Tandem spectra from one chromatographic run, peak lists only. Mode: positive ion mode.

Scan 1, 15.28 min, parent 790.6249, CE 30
Mass	rel_int (%)
184.073	100
185.077	12

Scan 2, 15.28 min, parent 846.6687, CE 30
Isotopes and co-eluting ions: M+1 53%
Mass	rel_int (%)
184.073	100
788.616	6

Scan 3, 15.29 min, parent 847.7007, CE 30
Mass	rel_int (%)
184.073	100
185.077	8
789.621	6

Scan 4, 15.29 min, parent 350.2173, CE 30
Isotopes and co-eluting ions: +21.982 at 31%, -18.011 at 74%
Mass	rel_int (%)
50.890	100
71.229	79
84.798	76
104.909	96
236.172	84

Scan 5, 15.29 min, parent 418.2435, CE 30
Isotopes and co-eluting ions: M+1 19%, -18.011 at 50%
Mass	rel_int (%)
57.059	92
61.889	94
135.176	100
204.772	92
348.094	88

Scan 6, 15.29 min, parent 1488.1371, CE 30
Mass	rel_int (%)
184.073	7
267.212	7
589.553	61
617.550	100
618.551	9
797.788	8
1066.853	8
1152.880	8

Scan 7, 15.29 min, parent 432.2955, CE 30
Mass	rel_int (%)
88.112	100
161.139	46
230.153	55
246.916	48
302.358	58
391.968	51

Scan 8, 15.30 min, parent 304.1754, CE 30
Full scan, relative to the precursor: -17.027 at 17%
Mass	rel_int (%)
51.813	100
52.688	82
55.324	84
64.421	86
99.404	80
107.812	94
235.827	90

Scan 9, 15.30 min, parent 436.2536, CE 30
Mass	rel_int (%)
62.011	22
149.023	100
167.034	24
353.431	22
411.254	24

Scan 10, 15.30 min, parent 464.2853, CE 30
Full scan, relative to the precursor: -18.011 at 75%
Mass	rel_int (%)
50.578	91
72.324	99
76.190	85
80.149	87
83.860	92
111.672	88
111.908	87
113.386	98
440.451	100

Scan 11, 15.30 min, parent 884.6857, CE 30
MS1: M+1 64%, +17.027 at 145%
Mass	rel_int (%)
96.907	16
182.824	18
184.073	100
634.252	16
829.247	20

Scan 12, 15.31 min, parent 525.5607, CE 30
Mass	rel_int (%)
86.109	33
133.086	100
177.112	44
260.991	43
327.204	52

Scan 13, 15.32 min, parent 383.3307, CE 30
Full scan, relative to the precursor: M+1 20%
Mass	rel_int (%)
52.515	23
53.845	23
59.782	22
65.631	28
82.003	25
365.767	23
383.331	100

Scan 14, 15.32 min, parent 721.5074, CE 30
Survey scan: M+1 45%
Mass	rel_int (%)
96.017	76
106.237	74
164.730	68
457.712	64
580.542	100

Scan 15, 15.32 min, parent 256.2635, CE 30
Mass	rel_int (%)
50.255	16
53.115	16
57.529	16
63.592	16
127.331	17
153.882	16
180.025	16
251.493	18
256.263	100

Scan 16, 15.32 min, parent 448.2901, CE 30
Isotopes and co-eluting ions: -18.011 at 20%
Mass	rel_int (%)
69.109	56
83.554	58
84.863	49
88.112	100
94.530	50
138.691	58
189.066	65
200.615	55

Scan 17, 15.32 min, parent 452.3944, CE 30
Mass	rel_int (%)
81.011	72
101.849	68
133.086	95
244.259	93
380.469	85
386.461	100

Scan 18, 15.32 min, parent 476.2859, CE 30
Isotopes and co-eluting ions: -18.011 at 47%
Mass	rel_int (%)
88.112	100
93.010	57
117.966	60
135.826	62

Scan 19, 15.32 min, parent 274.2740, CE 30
Mass	rel_int (%)
50.359	22
81.334	27
88.389	23
92.384	24
239.128	26
274.274	100

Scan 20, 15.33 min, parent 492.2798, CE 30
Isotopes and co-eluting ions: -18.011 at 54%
Mass	rel_int (%)
102.127	100
197.907	74
264.197	85
338.229	75
358.441	77

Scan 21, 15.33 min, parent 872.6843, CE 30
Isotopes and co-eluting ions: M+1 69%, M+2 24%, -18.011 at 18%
Mass	rel_int (%)
184.073	100
641.845	5
689.550	11
690.549	4
813.564	6
814.632	9

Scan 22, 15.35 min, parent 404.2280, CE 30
Mass	rel_int (%)
60.959	66
65.014	56
79.891	62
88.112	100
103.055	59
242.927	59

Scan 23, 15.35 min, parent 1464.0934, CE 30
Mass	rel_int (%)
286.757	5
591.534	100
592.536	11
635.675	4
811.959	4

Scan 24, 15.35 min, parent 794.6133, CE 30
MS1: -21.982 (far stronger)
Mass	rel_int (%)
96.889	5
112.896	5
132.139	12
184.073	35
186.078	11
368.354	9
794.612	100

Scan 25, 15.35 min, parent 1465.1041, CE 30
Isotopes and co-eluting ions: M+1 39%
Mass	rel_int (%)
184.074	15
591.537	100
592.535	80
730.872	8

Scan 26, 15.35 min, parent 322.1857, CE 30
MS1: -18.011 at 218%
Mass	rel_int (%)
85.990	96
103.725	92
104.544	100
105.371	86
297.145	92
303.752	83

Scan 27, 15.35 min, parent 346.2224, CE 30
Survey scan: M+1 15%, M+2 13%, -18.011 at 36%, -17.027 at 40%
Mass	rel_int (%)
60.744	89
70.196	96
70.249	95
79.667	89
92.859	88
97.534	95
148.314	93
198.226	100

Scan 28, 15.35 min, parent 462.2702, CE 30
Mass	rel_int (%)
88.112	100
201.893	79
234.906	78
280.029	77

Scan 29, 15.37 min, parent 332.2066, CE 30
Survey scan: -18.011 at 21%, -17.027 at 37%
Mass	rel_int (%)
151.464	80
178.348	91
184.837	80
232.105	100

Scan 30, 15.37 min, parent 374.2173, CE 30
Mass	rel_int (%)
88.112	100
116.629	50
145.333	43
169.935	46
326.408	47

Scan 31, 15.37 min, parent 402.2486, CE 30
Mass	rel_int (%)
57.995	68
59.060	63
88.112	100
102.127	80

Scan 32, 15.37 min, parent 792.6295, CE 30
Mass	rel_int (%)
86.096	4
184.073	100
185.077	32
186.078	23

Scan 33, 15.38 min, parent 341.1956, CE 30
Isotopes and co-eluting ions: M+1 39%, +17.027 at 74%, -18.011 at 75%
Mass	rel_int (%)
147.186	95
161.044	96
205.857	100
214.758	95
289.193	97

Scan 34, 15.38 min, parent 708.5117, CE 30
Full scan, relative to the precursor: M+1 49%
Mass	rel_int (%)
204.996	10
439.203	20
495.267	94
498.180	8
522.060	11
546.338	10
551.327	100
607.392	93
663.451	46
665.482	10

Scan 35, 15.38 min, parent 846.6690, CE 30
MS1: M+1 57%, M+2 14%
Mass	rel_int (%)
184.073	100
788.616	7

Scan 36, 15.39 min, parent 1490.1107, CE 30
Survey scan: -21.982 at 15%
Mass	rel_int (%)
184.073	49
314.201	13
591.536	57
617.553	100

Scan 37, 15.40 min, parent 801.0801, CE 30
Mass	rel_int (%)
102.091	7
184.073	100
368.354	7

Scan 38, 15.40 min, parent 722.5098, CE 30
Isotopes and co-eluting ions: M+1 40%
Mass	rel_int (%)
132.100	78
156.111	72
229.166	78
265.201	76
350.167	71
457.669	100

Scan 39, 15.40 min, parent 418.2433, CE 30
Mass	rel_int (%)
88.112	100
97.011	48

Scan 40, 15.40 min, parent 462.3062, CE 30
Mass	rel_int (%)
88.112	100
115.939	42
121.791	42
123.081	54
213.690	47

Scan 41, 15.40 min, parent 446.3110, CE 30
Mass	rel_int (%)
59.060	47
88.112	100
102.140	26
138.078	37

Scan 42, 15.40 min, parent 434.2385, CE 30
Mass	rel_int (%)
51.914	39
59.060	45
88.112	100
260.888	37
415.013	51

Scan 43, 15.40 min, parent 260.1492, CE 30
Mass	rel_int (%)
69.664	95
70.540	100

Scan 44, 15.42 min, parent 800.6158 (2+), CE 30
Mass	rel_int (%)
184.073	100
800.621	7

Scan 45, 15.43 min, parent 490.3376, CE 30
Mass	rel_int (%)
59.060	50
65.737	38
70.606	38
88.112	100
119.831	44
148.562	32
158.333	35
463.891	42

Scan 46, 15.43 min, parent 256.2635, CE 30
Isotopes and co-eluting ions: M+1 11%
Mass	rel_int (%)
68.967	14
190.190	14
247.098	14
256.265	100

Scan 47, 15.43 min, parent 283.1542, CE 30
Mass	rel_int (%)
50.305	100
60.566	82
170.761	82

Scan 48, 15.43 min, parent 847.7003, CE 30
Mass	rel_int (%)
102.055	9
184.073	100
185.077	8

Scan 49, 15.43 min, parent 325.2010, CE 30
Mass	rel_int (%)
86.030	69
86.306	75
121.101	100
183.638	73

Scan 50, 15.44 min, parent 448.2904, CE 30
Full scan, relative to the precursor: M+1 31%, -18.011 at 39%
Mass	rel_int (%)
74.097	19
88.112	100
204.222	31
396.864	22

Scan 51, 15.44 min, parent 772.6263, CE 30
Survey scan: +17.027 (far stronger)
Mass	rel_int (%)
184.073	100
631.558	7

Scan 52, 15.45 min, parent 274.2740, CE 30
Mass	rel_int (%)
111.044	15
139.830	16
185.057	12
193.123	27
239.127	28
274.274	100

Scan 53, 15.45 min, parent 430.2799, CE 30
Mass	rel_int (%)
88.112	100
177.112	25
186.926	27
330.119	24

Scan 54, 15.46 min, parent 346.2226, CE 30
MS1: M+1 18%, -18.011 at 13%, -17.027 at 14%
Mass	rel_int (%)
54.859	96
65.782	98
86.622	79
87.656	81
105.923	93
141.649	87
143.385	100

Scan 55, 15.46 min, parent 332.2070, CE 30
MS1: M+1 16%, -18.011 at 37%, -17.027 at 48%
Mass	rel_int (%)
88.112	100
97.065	64
170.219	52
276.201	50

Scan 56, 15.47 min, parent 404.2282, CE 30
Mass	rel_int (%)
56.105	26
59.005	25
78.816	21
88.112	100
99.043	30
272.566	23
304.549	26

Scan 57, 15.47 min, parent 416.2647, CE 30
Mass	rel_int (%)
59.060	41
88.112	100
119.085	45
275.113	29
299.820	26
393.292	30

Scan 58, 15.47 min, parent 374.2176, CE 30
Mass	rel_int (%)
59.060	80
61.037	58
68.888	55
88.112	100
102.128	66
136.858	59
140.818	57
159.861	60
169.086	65
189.878	68
205.817	67

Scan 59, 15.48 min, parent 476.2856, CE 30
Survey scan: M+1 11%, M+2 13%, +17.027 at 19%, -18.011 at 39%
Mass	rel_int (%)
59.060	100
74.096	77
80.010	53
88.112	84
164.203	54

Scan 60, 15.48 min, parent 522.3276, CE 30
Mass	rel_int (%)
88.112	100
99.044	77
102.128	83
114.894	55
326.973	58
332.380	64
344.699	61
388.847	60
410.653	53

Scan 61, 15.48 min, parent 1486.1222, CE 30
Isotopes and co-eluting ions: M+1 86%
Mass	rel_int (%)
183.783	5
184.073	6
337.274	41
338.278	7
392.292	9
429.830	5
617.551	100
1161.458	6

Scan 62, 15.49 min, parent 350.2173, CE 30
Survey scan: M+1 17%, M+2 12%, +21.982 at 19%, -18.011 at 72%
Mass	rel_int (%)
58.868	84
80.440	89
82.339	100

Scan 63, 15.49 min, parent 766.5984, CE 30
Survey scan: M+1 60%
Mass	rel_int (%)
102.128	96
319.196	86
330.095	96
408.240	92
461.236	100
571.983	91
636.133	79

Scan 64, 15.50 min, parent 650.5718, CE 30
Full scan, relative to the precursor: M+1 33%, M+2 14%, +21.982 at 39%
Mass	rel_int (%)
89.083	96
175.510	80
334.369	100
416.817	83

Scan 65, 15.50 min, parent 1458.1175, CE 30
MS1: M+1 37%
Mass	rel_int (%)
294.688	15
307.295	19
337.273	84
338.277	100
339.279	20
385.909	14
392.292	25
394.299	19
486.777	15
589.561	17
985.380	14

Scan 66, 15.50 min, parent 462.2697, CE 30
Mass	rel_int (%)
88.112	100
91.043	38
102.128	70
416.735	34

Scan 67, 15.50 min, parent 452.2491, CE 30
Mass	rel_int (%)
58.956	55
59.061	54
89.059	84
100.867	62
133.086	98
239.149	100
399.469	58
440.419	63

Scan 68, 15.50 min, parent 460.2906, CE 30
Mass	rel_int (%)
88.112	95
97.007	40
102.127	68
119.086	100
123.081	40
126.063	35
159.066	100
298.892	42
298.938	34
383.314	90

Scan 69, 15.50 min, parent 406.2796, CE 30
Mass	rel_int (%)
53.963	66
58.951	62
88.112	100
190.053	73
261.329	64
322.984	66
356.193	56
402.419	56

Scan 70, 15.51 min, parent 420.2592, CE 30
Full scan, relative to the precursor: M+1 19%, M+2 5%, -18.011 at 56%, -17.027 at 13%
Mass	rel_int (%)
59.060	100
63.688	67
76.159	74
109.766	74
149.479	76
219.045	74
291.652	70

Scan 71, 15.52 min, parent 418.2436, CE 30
Mass	rel_int (%)
59.725	42
64.977	33
71.133	33
83.275	32
88.112	100
100.494	31
136.157	34

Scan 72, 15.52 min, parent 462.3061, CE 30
Mass	rel_int (%)
59.060	57
88.112	100
94.081	26
96.979	32
102.127	53
394.122	32

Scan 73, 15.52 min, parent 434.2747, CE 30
Mass	rel_int (%)
59.060	51
74.097	43
84.019	35
88.112	100
213.972	38
225.269	34

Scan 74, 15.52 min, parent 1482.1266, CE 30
Mass	rel_int (%)
184.226	20
337.274	50
545.989	22
613.555	100
614.561	77
679.125	22
883.275	23

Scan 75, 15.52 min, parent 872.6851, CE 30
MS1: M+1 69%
Mass	rel_int (%)
184.073	100
354.976	7
634.611	7
702.570	6
814.637	8

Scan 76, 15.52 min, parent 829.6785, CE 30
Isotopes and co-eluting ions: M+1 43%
Mass	rel_int (%)
102.128	100
184.074	73
337.277	24

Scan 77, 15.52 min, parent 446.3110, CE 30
Mass	rel_int (%)
53.179	20
57.256	20
59.060	24
66.776	21
75.483	19
88.112	100
100.809	21
123.874	22
180.645	28

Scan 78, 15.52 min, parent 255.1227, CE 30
Mass	rel_int (%)
56.339	69
95.272	76
109.101	100
111.044	96
121.786	74
168.647	89
184.222	68
202.695	66
226.575	90
252.676	83

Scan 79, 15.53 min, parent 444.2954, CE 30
Mass	rel_int (%)
59.060	49
88.112	100
102.127	54
292.965	44
299.699	42
380.809	40

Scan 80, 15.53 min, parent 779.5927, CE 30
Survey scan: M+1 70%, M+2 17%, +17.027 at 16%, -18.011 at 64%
Mass	rel_int (%)
84.955	35
118.122	100
164.008	55
423.802	41
485.577	46

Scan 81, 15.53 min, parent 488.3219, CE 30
Mass	rel_int (%)
54.956	29
59.060	47
88.112	100
102.128	32

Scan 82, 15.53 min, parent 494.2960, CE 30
Mass	rel_int (%)
59.060	100
88.112	61
100.872	52
147.839	54
220.879	66

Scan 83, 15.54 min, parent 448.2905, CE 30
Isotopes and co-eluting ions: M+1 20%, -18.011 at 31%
Mass	rel_int (%)
59.060	14
88.112	100
102.128	12
377.220	12

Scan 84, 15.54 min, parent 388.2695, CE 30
Mass	rel_int (%)
67.057	13
88.112	100
95.959	14
130.996	15

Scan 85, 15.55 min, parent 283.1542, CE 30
Mass	rel_int (%)
57.369	82
60.526	88
74.623	90
95.419	100
106.212	92
138.805	99
192.939	86

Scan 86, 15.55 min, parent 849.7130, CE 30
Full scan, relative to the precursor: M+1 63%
Mass	rel_int (%)
184.073	66
268.264	52
285.794	19
624.587	100
633.587	26
642.603	27

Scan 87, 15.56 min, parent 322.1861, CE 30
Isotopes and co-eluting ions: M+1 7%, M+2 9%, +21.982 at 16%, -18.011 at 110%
Mass	rel_int (%)
66.395	88
67.731	91
84.956	100
86.106	93
173.776	93

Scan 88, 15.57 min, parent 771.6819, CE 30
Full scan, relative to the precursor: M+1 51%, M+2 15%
Mass	rel_int (%)
86.989	10
92.009	9
150.920	10
184.073	100
250.767	9
263.824	11
310.372	12
630.557	26

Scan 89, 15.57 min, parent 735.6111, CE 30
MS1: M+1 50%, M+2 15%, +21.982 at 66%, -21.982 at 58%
Mass	rel_int (%)
172.956	1
184.072	1
204.167	1
222.848	1
675.592	4
735.611	100

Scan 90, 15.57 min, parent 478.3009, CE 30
Mass	rel_int (%)
59.060	11
64.325	5
70.338	6
88.112	100
95.151	6
299.988	5

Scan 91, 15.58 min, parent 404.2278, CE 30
Mass	rel_int (%)
76.666	31
88.112	100
105.494	35
277.460	33

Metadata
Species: Caenorhabditis elegans
Mass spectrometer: Thermo Orbitrap ID-X Tribrid
Study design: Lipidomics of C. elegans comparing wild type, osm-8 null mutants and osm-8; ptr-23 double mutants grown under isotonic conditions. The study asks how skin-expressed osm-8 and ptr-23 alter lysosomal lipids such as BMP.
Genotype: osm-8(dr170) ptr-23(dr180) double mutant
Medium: NGM plates with OP50, 51 mM NaCl
Material: whole worms (day 1 adults)
Method: positive mode lipidomics, C18
Time: day 1 adult
Project: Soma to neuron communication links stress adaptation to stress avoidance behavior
